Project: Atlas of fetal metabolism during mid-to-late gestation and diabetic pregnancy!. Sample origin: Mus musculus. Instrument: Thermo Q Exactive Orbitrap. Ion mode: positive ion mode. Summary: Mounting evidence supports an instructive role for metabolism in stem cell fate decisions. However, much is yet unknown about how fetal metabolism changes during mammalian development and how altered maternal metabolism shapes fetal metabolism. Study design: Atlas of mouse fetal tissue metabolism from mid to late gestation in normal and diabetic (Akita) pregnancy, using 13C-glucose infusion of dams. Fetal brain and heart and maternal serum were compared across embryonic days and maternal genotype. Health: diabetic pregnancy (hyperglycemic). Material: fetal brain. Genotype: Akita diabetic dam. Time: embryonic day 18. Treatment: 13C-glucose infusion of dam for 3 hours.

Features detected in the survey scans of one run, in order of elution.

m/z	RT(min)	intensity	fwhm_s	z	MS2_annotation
176.8749	18.86	5.3e6	17	1
94.9299	18.86	2.7e6	27	-
138.9192	18.86	7.5e5	24	-
216.8673	18.86	5.1e5	27	-
276.8308	18.86	4.7e5	24	1
96.9280	18.86	4.2e5	27	-
338.8309	18.86	2.9e5	24	-
298.8126	18.86	2.7e5	27	1
260.8569	18.86	2.6e5	27	-
232.8412	18.86	2.4e5	24	-
250.0503	18.91	1.4e6	66	1	C7H17KNO4S+
144.9273	19.96	2.5e5	39	-
104.0709	20.49	3.0e5	70	-
234.0766	22.80	5.3e5	176	1
214.0902	22.86	4.9e5	236	1
279.1584	22.86	2.4e5	20	1
228.1954	22.91	7.2e5	23	1	C13H26NO2+
276.1951	22.91	4.4e5	23	1	C17H26NO2+
290.2682	22.91	2.0e5	23	1	C16H36NO3+
237.1956	22.97	2.4e5	20	1
202.1798	23.13	5.6e5	41	1
274.2731	23.19	3.0e5	17	1
246.2421	23.19	2.3e5	21	1	C14H32NO2+
171.1488	23.66	2.8e5	195	-
